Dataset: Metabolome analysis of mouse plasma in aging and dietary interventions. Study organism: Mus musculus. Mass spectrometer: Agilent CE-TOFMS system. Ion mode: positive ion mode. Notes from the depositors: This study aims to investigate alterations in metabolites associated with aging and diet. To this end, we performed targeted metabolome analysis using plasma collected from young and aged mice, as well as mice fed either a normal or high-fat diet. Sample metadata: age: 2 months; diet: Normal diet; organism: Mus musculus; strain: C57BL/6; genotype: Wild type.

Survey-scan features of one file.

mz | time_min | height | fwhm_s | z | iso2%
66.606 | 2.74 | 4.4e3 | 6 | - | -
97.172 | 2.75 | 3.6e3 | 25 | - | -
66.851 | 2.75 | 3.4e3 | 7 | - | -
116.996 | 2.76 | 4.7e3 | 5 | - | -
64.020 | 2.76 | 2.8e3 | 5 | - | -
68.020 | 2.77 | 4.2e3 | 10 | - | -
457.346 | 2.77 | 2.4e3 | 8 | - | -
83.150 | 2.78 | 2.4e3 | 9 | - | -
385.299 | 2.78 | 2.2e3 | 4 | 1 | -
153.036 | 2.80 | 6.7e3 | 6 | - | -
97.202 | 2.80 | 2.5e3 | 7 | - | -
66.418 | 2.82 | 5.6e3 | 5 | - | -
325.271 | 2.83 | 3.6e3 | 375 | 1 | -
66.578 | 2.84 | 4.5e3 | 7 | - | -
64.016 | 2.84 | 2.7e3 | 5 | - | -
66.691 | 2.85 | 3.9e3 | 5 | - | -
67.271 | 2.85 | 2.7e3 | 6 | - | -
164.985 | 2.87 | 2.7e3 | 6 | - | -
165.013 | 2.87 | 2.6e3 | 6 | - | -
66.903 | 2.88 | 3.4e3 | 6 | - | -
93.089 | 2.90 | 5.1e3 | 41 | - | -
116.986 | 2.90 | 4.7e3 | 29 | - | -
117.010 | 2.90 | 2.5e3 | 9 | - | -
66.230 | 2.92 | 8.2e3 | 9 | - | -
66.719 | 2.94 | 4.0e3 | 13 | - | -
107.073 | 2.94 | 3.7e3 | 13 | - | -
67.356 | 2.94 | 2.5e3 | 5 | - | -
66.978 | 2.95 | 3.1e3 | 5 | - | -
173.062 | 2.96 | 2.3e3 | 28 | - | -
116.996 | 2.97 | 4.9e3 | 6 | - | -
135.028 | 2.97 | 3.0e3 | 26 | - | -
66.785 | 3.00 | 3.8e3 | 6 | - | -
64.016 | 3.00 | 3.2e3 | 9 | - | -
457.353 | 3.00 | 3.0e3 | 34 | - | -
67.304 | 3.00 | 2.5e3 | 6 | - | -
197.229 | 3.00 | 2.3e3 | 13 | - | -
429.320 | 3.01 | 2.3e3 | 141 | - | -
153.036 | 3.02 | 6.6e3 | 7 | - | -
97.211 | 3.02 | 2.4e3 | 3 | - | -
297.239 | 3.03 | 2.8e3 | 18 | - | -
129.033 | 3.04 | 7.8e3 | 7 | - | -
66.959 | 3.04 | 3.1e3 | 6 | - | -
67.021 | 3.07 | 3.1e3 | 7 | - | -
66.691 | 3.08 | 4.4e3 | 11 | - | -
66.498 | 3.10 | 5.1e3 | 5 | - | -
66.842 | 3.10 | 3.4e3 | 5 | - | -
66.983 | 3.10 | 3.0e3 | 6 | - | -
197.224 | 3.10 | 2.6e3 | 10 | - | -
97.203 | 3.11 | 2.4e3 | 9 | - | -
66.587 | 3.12 | 4.4e3 | 4 | - | -
457.346 | 3.12 | 2.5e3 | 8 | - | -
67.423 | 3.12 | 2.3e3 | 5 | - | -
67.451 | 3.12 | 2.3e3 | 6 | - | -
64.016 | 3.13 | 2.8e3 | 6 | - | -
165.022 | 3.14 | 2.3e3 | 5 | - | -
67.209 | 3.15 | 2.8e3 | 5 | - | -
162.996 | 3.17 | 3.5e3 | 15 | - | -
117.010 | 3.17 | 2.7e3 | 13 | - | -
165.063 | 3.18 | 6.1e3 | 120 | - | -
165.059 | 3.20 | 6.4e3 | 10 | - | -
135.024 | 3.20 | 3.4e3 | 5 | - | -
162.991 | 3.21 | 4.3e3 | 10 | - | -
68.020 | 3.21 | 4.1e3 | 16 | - | -
107.069 | 3.21 | 3.9e3 | 16 | - | -
68.067 | 3.21 | 2.6e3 | 4 | - | -
67.314 | 3.24 | 2.5e3 | 5 | - | -
66.024 | 3.26 | 8.4e3 | 10 | - | -
153.031 | 3.26 | 7.5e3 | 77 | - | -
122.059 | 3.26 | 2.5e3 | 92 | - | -
66.230 | 3.27 | 8.3e3 | 13 | - | -
197.229 | 3.28 | 2.2e3 | 6 | - | -
66.564 | 3.30 | 4.6e3 | 6 | - | -
66.719 | 3.30 | 4.2e3 | 6 | - | -
135.028 | 3.30 | 3.1e3 | 35 | - | -
83.149 | 3.30 | 2.6e3 | 11 | - | -
66.418 | 3.31 | 6.0e3 | 5 | - | -
66.898 | 3.32 | 3.2e3 | 5 | - | -
161.054 | 3.32 | 3.0e3 | 10 | - | -
107.069 | 3.34 | 3.9e3 | 11 | - | -
129.033 | 3.35 | 7.9e3 | 5 | - | -
93.053 | 3.35 | 5.3e3 | 13 | - | -
135.024 | 3.35 | 2.8e3 | 6 | - | -
162.996 | 3.36 | 3.6e3 | 8 | - | -
66.870 | 3.37 | 3.4e3 | 5 | - | -
66.029 | 3.41 | 8.8e3 | 7 | - | -
197.224 | 3.41 | 2.4e3 | 11 | - | -
64.019 | 3.42 | 3.0e3 | 9 | - | -
67.323 | 3.42 | 2.5e3 | 7 | - | -
66.254 | 3.43 | 7.2e3 | 5 | - | -
93.051 | 3.43 | 4.8e3 | 5 | - | -
66.644 | 3.43 | 4.5e3 | 25 | - | -
67.352 | 3.43 | 2.5e3 | 7 | - | -
84.960 | 3.43 | 2.4e3 | 44 | - | -
116.986 | 3.44 | 4.4e3 | 16 | - | -
66.766 | 3.44 | 3.7e3 | 6 | - | -
457.354 | 3.44 | 3.0e3 | 4 | - | -
87.080 | 3.45 | 2.6e3 | 62 | - | -
93.092 | 3.46 | 4.6e3 | 17 | - | -
68.020 | 3.46 | 4.1e3 | 23 | - | -
67.200 | 3.46 | 3.0e3 | 8 | - | -
